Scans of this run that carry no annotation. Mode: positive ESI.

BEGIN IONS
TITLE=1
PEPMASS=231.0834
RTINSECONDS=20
70.0663 10
96.0818 8
98.0605 14
98.9757 25
100.0762 25
110.0955 9
110.9745 12
114.0555 9
114.0922 10
116.0698 12
128.0712 15
136.0732 9
142.0859 100
172.0959 10
184.1050 9
212.1235 8
229.1544 57
231.0823 32
END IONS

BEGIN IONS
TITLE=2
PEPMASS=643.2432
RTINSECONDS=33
366.1104 5
413.1424 5
423.1491 7
463.1692 4
602.0168 4
643.2426 100
END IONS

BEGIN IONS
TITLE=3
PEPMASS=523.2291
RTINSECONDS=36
147.0405 4
151.0391 29
152.0390 4
181.0521 8
193.0499 4
303.0856 100
304.0876 23
321.1064 3
521.1526 5
END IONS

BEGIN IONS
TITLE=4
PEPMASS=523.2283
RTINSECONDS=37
123.0432 4
139.0426 4
147.0435 2
151.0401 16
152.0440 3
181.0508 3
217.0865 3
280.1157 2
285.0737 6
303.0861 100
304.0897 24
457.1302 2
521.1522 5
END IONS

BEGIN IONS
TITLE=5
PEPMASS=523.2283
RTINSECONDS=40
72.0783 2
89.1088 2
124.0462 1
139.0362 3
147.0428 3
151.0392 38
152.0430 3
163.0358 2
165.0561 3
181.0473 4
193.0515 2
217.0877 2
285.0743 3
303.0300 2
303.0858 100
304.0887 25
305.0926 4
521.1517 3
END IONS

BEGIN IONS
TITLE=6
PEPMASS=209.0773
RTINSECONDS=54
71.0503 2
84.9598 3
89.0410 2
91.0553 2
107.0484 2
116.0503 7
123.0442 2
126.0516 2
134.0595 9
135.0606 2
144.0442 63
145.0478 9
148.0386 22
149.0408 3
162.0546 100
163.0580 15
165.1010 2
END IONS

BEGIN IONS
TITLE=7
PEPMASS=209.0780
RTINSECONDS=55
84.9620 7
105.0524 4
116.0501 7
119.0615 4
134.0605 4
144.0447 77
145.0459 14
147.0440 4
148.0395 18
162.0548 100
163.0555 8
207.1463 4
END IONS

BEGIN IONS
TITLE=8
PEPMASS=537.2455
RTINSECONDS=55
139.0401 10
147.0437 7
151.0373 23
303.0868 100
304.0894 24
535.1605 5
END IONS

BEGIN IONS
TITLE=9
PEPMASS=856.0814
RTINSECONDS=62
235.0571 100
236.0591 14
237.0683 3
644.0102 26
645.0117 3
END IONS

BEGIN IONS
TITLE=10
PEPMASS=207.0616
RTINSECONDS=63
91.0566 14
115.0548 27
117.0676 18
118.0653 90
119.0666 14
130.0647 15
132.0802 21
133.0842 10
142.0648 18
143.0730 56
144.0793 34
145.0839 7
146.0602 100
147.0650 9
159.0893 12
160.0739 7
170.0599 17
188.0677 9
END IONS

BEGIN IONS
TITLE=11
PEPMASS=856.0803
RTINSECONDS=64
235.0573 100
236.0600 11
644.0091 29
645.0188 4
END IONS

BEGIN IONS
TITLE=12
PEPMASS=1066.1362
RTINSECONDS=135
383.1275 5
445.1119 100
446.1105 16
447.1154 4
622.0292 5
644.0139 56
645.0159 9
END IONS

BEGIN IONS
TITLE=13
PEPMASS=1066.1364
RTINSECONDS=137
291.0848 5
445.1089 100
446.1098 27
447.1114 7
622.0328 8
644.0109 91
645.0140 13
883.1987 5
END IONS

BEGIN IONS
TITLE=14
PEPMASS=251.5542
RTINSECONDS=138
98.9767 12
110.9747 14
123.0448 17
128.9852 13
139.0390 100
147.0435 9
147.9836 12
151.0396 8
165.9945 12
166.9988 7
178.9978 10
181.0171 11
184.0054 12
191.0011 21
209.0105 28
222.9941 10
227.0234 23
245.0333 14
END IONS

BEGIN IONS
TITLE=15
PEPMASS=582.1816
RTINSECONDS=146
90.9759 4
139.0381 4
151.0386 12
285.0758 4
303.0859 100
304.0900 20
END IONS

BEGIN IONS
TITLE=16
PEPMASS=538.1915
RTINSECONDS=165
151.0385 15
152.0426 4
163.0371 4
181.0493 3
303.0856 100
304.0911 19
305.0872 3
479.2064 5
521.2186 6
535.1832 6
END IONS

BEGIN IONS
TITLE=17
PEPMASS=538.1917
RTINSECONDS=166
151.0373 20
153.0538 4
193.0490 4
237.0755 5
283.1534 5
285.0783 7
303.0868 100
304.0901 23
317.1001 4
479.2077 6
END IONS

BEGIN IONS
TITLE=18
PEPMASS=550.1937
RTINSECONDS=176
123.0436 2
139.0380 3
151.0386 18
152.0436 2
165.0531 2
181.0505 2
193.0480 2
207.0660 1
217.0861 1
285.0750 3
303.0856 100
304.0890 17
305.0918 2
END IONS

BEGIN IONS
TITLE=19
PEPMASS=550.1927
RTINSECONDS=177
123.0432 2
139.0386 2
147.0452 1
151.0386 22
152.0428 1
153.0528 1
163.0385 2
165.0535 3
181.0487 3
193.0487 2
217.0849 1
285.0755 2
303.0859 100
304.0891 20
305.0912 3
END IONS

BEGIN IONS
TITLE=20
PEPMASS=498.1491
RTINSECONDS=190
153.0546 24
154.0622 8
167.0717 4
170.0566 7
185.0805 100
186.0821 11
194.0575 6
197.0801 5
201.0077 4
206.0542 4
209.0807 9
227.0906 6
259.0651 6
268.0703 6
283.1494 9
317.0854 17
403.0942 6
471.1114 10
END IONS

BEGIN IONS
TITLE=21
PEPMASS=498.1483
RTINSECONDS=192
153.0533 20
185.0801 100
197.0841 13
198.0850 13
209.0849 14
211.0589 14
229.0717 17
241.1388 12
249.0982 16
281.1274 13
283.1530 29
301.0729 35
302.0760 20
317.0834 38
323.0512 17
441.1770 24
495.1436 29
496.1575 20
END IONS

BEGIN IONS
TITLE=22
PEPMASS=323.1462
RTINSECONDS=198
84.0822 5
95.0594 5
98.0592 4
123.0745 6
134.0969 5
141.0762 7
156.0671 5
161.0165 4
181.0489 6
190.1221 7
275.1377 6
304.1078 4
305.1360 16
306.1378 7
307.1526 27
308.1667 6
321.1286 7
323.1470 100
END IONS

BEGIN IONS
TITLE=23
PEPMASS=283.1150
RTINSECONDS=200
91.0549 4
95.0500 4
121.0781 4
121.1008 5
132.0853 4
144.0654 6
145.1049 4
149.0952 7
163.1194 5
172.0592 12
177.1380 13
219.1462 6
223.1440 7
247.1425 21
265.1424 52
266.1435 7
281.1352 27
283.1147 100
END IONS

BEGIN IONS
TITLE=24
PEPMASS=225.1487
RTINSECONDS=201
81.0446 4
91.0543 3
95.0619 8
95.0843 3
96.0677 26
105.0682 3
109.0763 13
110.0822 2
119.0833 2
122.0622 2
123.1126 2
137.1070 5
144.0524 3
149.0988 2
154.0646 2
179.1542 30
207.1487 100
208.1510 10
END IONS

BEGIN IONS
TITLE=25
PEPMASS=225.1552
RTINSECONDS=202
77.0380 4
91.0565 4
95.0599 5
96.0670 25
105.0729 5
107.0857 5
109.0741 17
119.0855 8
123.0896 5
125.0598 5
135.0939 4
149.0959 4
167.0712 4
179.1541 35
181.0759 9
199.0868 5
207.1486 100
208.1516 7
END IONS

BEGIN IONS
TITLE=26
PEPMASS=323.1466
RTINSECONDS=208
98.9748 10
109.0658 5
121.1021 5
122.0606 5
124.0747 30
136.0741 10
137.0605 5
153.0613 5
158.9949 5
167.0371 5
181.0468 12
185.1084 5
241.0330 5
304.1916 6
305.1396 9
306.1392 8
321.1281 14
323.1469 100
END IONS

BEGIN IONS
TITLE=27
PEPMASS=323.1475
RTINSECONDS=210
98.9757 4
122.0610 8
124.0761 10
130.0859 3
136.0781 8
151.0399 3
153.0544 3
164.0649 4
177.0959 3
181.0495 6
221.0892 3
243.1159 4
261.1436 4
305.1359 12
307.1490 5
321.1275 9
321.1613 4
323.1466 100
END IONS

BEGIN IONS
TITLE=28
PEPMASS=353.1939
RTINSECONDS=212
84.0807 2
98.0970 2
111.0440 2
120.0832 2
130.0857 4
136.0738 2
141.0650 2
147.0808 2
155.0835 2
164.0714 3
190.0832 2
207.0713 2
335.1776 4
351.1030 2
351.1449 8
351.1765 17
351.2260 2
353.1934 100
END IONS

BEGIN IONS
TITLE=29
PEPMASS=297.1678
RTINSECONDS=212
121.0641 6
125.0593 7
141.0674 7
145.0648 7
149.0587 7
157.0640 6
211.0859 7
222.0777 6
223.0874 7
233.1613 6
251.1380 6
261.1631 6
279.1667 13
281.1340 6
295.0724 9
295.1128 8
295.1557 12
297.1668 100
END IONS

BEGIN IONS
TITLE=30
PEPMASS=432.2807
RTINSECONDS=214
89.0603 79
104.1067 17
125.0000 10
126.0937 18
128.0712 18
133.0858 100
145.0992 13
151.0396 19
174.0739 18
177.1101 40
184.0740 46
185.0742 20
186.1144 12
213.0430 12
231.0520 34
243.0543 11
281.1381 11
429.2116 14
END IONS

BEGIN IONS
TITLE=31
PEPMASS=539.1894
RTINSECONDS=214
86.0980 5
151.0376 5
175.0357 25
181.0845 5
219.0611 5
267.1529 5
271.1148 12
273.0885 6
283.1536 14
293.0956 15
293.1352 8
295.1129 12
295.1536 7
297.1689 9
365.1155 5
479.1832 6
537.2209 5
539.1880 100
END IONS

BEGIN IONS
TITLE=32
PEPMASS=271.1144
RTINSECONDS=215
109.1005 13
123.0806 10
125.0933 14
149.0982 11
154.9775 9
165.0691 10
167.1063 16
181.0626 13
183.0760 11
185.0589 11
197.0605 10
211.0045 17
213.0424 11
215.1268 100
229.0143 13
247.0260 19
269.1355 9
271.1139 69
END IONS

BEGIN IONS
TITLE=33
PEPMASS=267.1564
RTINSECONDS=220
91.0550 4
98.9759 3
105.0707 3
129.0699 4
131.0858 5
133.0996 3
143.0877 2
148.0756 6
159.0788 3
161.0964 3
173.0933 3
175.0737 3
207.0996 2
221.1311 2
223.0649 2
249.1472 3
265.1391 12
267.1567 100
END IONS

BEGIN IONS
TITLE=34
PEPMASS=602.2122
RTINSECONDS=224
167.0714 6
181.0498 14
189.0515 4
219.1007 3
249.1122 100
250.1161 22
267.1211 4
301.1648 4
323.1456 4
397.1271 11
415.1350 7
429.1467 3
445.1823 19
477.1418 3
521.1940 3
590.2001 5
599.3285 9
600.3333 4
END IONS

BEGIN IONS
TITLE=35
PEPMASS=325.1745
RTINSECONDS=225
83.0858 2
124.0756 3
126.0915 4
136.0756 40
137.0802 3
164.0703 100
165.0731 8
181.0502 3
182.0799 11
305.1374 3
323.1454 9
END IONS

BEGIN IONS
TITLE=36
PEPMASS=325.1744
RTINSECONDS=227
83.0861 21
107.0858 3
124.0748 4
126.0912 55
136.0755 92
137.0594 18
164.0702 100
165.0548 24
182.0804 37
183.0641 3
200.0922 7
245.1264 4
290.1393 4
305.1351 20
306.1396 5
307.1558 5
323.1459 64
323.1910 4
END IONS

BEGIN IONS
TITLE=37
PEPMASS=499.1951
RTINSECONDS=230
123.0420 3
137.0580 5
140.0674 4
149.0954 3
167.0745 3
249.1120 4
251.1246 3
269.1387 3
281.1211 3
283.1190 4
283.1535 4
301.1133 3
313.1396 3
496.2632 6
497.1907 10
497.2396 14
497.2655 14
499.1940 100
END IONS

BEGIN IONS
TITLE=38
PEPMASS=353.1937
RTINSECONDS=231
124.0850 3
136.0739 3
137.0570 4
141.0651 4
144.0804 3
149.0593 4
167.0684 5
177.0588 3
180.0646 9
181.0449 3
227.0786 5
249.1069 4
293.1347 10
333.1672 9
335.1824 5
337.1628 4
351.1770 100
353.1930 75
END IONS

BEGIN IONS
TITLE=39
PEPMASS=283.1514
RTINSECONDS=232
98.9765 8
110.9755 14
123.0427 11
137.0575 6
138.0316 6
153.0545 8
161.0609 8
167.0694 5
181.0497 100
181.9848 7
182.0533 12
201.0072 11
219.0156 11
237.0251 6
260.0045 6
265.1409 11
281.1340 9
283.1523 18
END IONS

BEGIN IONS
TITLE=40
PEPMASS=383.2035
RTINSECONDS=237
99.0436 4
119.0857 3
123.0405 3
125.0964 4
141.0670 3
165.0893 4
177.1258 3
191.1053 3
251.1244 7
325.1614 6
335.1790 4
353.1943 5
363.1770 4
365.1940 21
366.1973 5
381.1887 48
381.2267 20
383.2046 100
END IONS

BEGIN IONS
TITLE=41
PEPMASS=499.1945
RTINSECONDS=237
123.0438 7
137.0585 9
140.0675 10
151.0411 10
166.0852 8
181.0495 81
194.0838 8
267.1579 33
268.1630 8
479.2287 8
479.2617 9
480.2820 7
481.2716 7
496.1948 10
496.2744 12
497.2338 55
497.2690 39
499.1927 100
END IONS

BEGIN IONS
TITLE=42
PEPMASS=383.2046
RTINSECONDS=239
123.0420 5
125.0586 4
131.0835 5
140.0674 9
149.0968 6
163.0740 5
165.0889 6
166.0923 4
251.1283 5
267.1190 5
319.1512 4
347.1729 4
363.1793 7
365.1953 18
381.1492 10
381.1890 58
381.2247 29
383.2038 100
END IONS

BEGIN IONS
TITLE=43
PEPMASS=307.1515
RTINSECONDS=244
93.0683 1
95.0863 2
96.0445 3
105.0709 2
119.0868 1
120.0803 1
137.0618 2
147.0816 1
166.0862 1
167.0686 2
181.0483 2
189.0863 1
203.0679 1
263.1715 1
289.1423 8
291.1535 2
305.1399 2
307.1514 100
END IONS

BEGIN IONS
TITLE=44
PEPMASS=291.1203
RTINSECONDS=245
93.0697 4
105.0723 4
123.0433 3
131.0869 3
144.0920 3
149.0978 6
157.0636 4
171.0783 4
173.1327 4
179.0807 3
187.0768 3
187.1084 4
188.1050 3
195.0289 3
211.0942 5
227.0561 5
263.0818 5
291.1206 100
END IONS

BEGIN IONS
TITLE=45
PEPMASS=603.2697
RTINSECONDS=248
181.0495 5
207.0631 1
209.0475 3
227.0594 30
228.0629 4
245.0695 46
246.0720 5
263.0797 47
264.0838 4
281.0907 2
307.1535 4
395.2026 1
397.1457 1
415.1642 100
416.1671 24
417.1705 4
419.1637 2
433.1741 5
END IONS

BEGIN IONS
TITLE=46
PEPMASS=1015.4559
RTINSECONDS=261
314.1032 5
441.2058 2
466.1542 5
519.1536 9
539.2838 2
606.2860 2
647.2352 9
648.2452 3
731.3655 3
758.3331 22
759.3314 6
883.4164 43
884.4182 27
885.4224 8
890.3668 8
891.3829 3
1013.4428 3
1015.4573 100
END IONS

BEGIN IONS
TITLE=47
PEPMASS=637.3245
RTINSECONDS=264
271.1440 2
329.1501 1
343.1662 34
344.1736 100
345.1769 22
346.1805 3
468.2498 2
469.2579 19
470.2619 6
512.2405 13
513.2442 4
637.3243 39
END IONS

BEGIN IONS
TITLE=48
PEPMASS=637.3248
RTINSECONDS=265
271.1432 2
323.1419 1
335.1833 2
343.1660 35
344.1734 100
345.1773 22
346.1768 3
468.2487 2
469.2576 14
470.2608 5
510.2281 1
512.2406 12
513.2412 4
514.2490 1
633.8383 1
634.3454 3
635.3092 1
637.3243 32
END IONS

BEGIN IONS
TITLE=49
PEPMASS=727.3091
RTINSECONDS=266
123.0440 1
151.0386 11
152.0434 1
168.1015 5
180.1019 4
285.0755 2
293.1862 8
294.1884 2
303.0863 100
304.0896 19
305.0945 2
367.2114 1
435.1280 1
END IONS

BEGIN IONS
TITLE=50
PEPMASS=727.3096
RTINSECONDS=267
123.0434 2
151.0391 11
168.1023 5
180.1008 3
181.0490 2
285.0687 2
293.1855 11
303.0866 100
304.0892 16
305.0921 3
311.0817 3
335.1849 2
351.1759 2
365.1903 2
367.2116 3
383.2028 2
435.1287 2
537.2953 2
END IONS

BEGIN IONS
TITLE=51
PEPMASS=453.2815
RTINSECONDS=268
137.0568 2
165.0918 2
167.0693 1
183.1015 1
265.1413 2
267.1557 1
297.1594 2
330.1826 2
393.1899 1
433.2172 5
433.2539 3
435.2384 3
435.2690 3
450.2218 3
450.2539 3
451.2326 42
451.2646 46
453.2823 100
END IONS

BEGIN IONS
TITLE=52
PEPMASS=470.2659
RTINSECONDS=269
110.0713 10
123.0799 5
126.0922 5
156.0771 21
166.0857 11
178.0872 7
180.1011 7
285.1570 4
344.1728 9
345.1817 100
346.1848 25
347.1860 5
351.1811 5
449.2443 11
451.2640 6
467.2607 86
468.2657 37
470.2661 64
END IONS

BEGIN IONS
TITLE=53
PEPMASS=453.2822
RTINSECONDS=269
109.0642 1
147.0823 1
181.0488 1
221.1176 1
251.1307 1
263.1276 1
293.1384 2
330.1812 5
335.1488 3
335.1839 1
407.2395 2
433.2567 5
435.2663 4
450.2155 3
450.2560 3
451.2327 59
451.2639 51
453.2825 100
END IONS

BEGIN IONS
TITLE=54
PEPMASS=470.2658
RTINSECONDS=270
83.0864 4
110.0711 4
126.0918 7
156.0765 6
166.0871 11
178.0853 3
180.1037 5
285.1627 5
344.1725 5
345.1809 100
346.1847 30
347.1870 5
449.2530 5
451.2643 3
467.2634 33
468.2664 16
468.3055 8
470.2665 55
END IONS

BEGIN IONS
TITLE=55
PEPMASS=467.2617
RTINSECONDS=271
110.0712 7
126.0909 5
156.0759 11
166.0868 7
180.1013 7
251.1229 6
345.1811 69
346.1835 15
351.1791 5
409.2165 5
422.3029 4
447.2035 5
447.2334 5
449.2534 13
451.2635 4
464.2612 4
465.2455 61
467.2619 100
END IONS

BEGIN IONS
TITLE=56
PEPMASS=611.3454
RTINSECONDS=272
180.1016 4
194.0807 3
289.1559 3
301.1550 13
303.1690 2
329.1505 6
343.1657 16
344.1727 40
345.1769 10
468.2504 100
469.2542 34
470.2555 6
486.2603 4
593.3351 62
594.3374 25
595.3396 5
609.3243 6
611.3423 12
END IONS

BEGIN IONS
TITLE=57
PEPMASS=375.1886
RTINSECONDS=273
107.0490 8
123.0448 5
125.0634 5
137.0576 6
148.0743 11
149.0587 6
151.0396 7
151.0747 9
163.1220 9
167.0687 8
177.0547 6
197.1334 6
204.0631 91
205.0650 14
250.1681 10
373.1633 9
373.2160 5
375.1865 100
END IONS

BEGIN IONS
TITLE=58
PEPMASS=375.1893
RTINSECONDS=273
95.0853 7
107.0868 6
119.0864 5
125.0961 7
133.1018 6
137.0609 5
145.1012 6
148.0722 6
149.0976 9
151.0390 9
177.1366 6
179.0717 5
204.0631 73
249.1597 5
263.1218 4
295.0959 7
373.1722 9
375.1877 100
END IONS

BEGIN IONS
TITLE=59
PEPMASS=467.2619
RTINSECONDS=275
110.0715 22
151.0721 6
156.0762 19
165.0912 3
251.1251 9
267.1585 4
277.2151 3
300.1823 6
309.1670 4
351.1764 9
422.3008 15
423.3002 5
447.2333 4
449.2530 11
451.2705 4
464.2296 5
465.2470 70
467.2614 100
END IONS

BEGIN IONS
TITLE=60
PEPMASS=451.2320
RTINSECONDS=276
131.0856 3
161.1338 5
193.1363 5
251.1272 5
273.2233 7
335.1497 4
393.1884 3
430.3330 26
431.2087 3
431.3342 13
433.2262 6
433.2582 11
434.2558 4
435.2720 10
448.3434 6
449.2146 38
449.2495 43
451.2336 100
END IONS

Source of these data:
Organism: Homo sapiens
Mass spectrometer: maXis
Study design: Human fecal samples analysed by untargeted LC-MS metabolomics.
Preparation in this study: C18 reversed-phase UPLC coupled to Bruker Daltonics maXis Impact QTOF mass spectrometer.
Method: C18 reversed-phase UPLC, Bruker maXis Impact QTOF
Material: feces
Data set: ONR - Human- QTOF
Tags: human, fecal
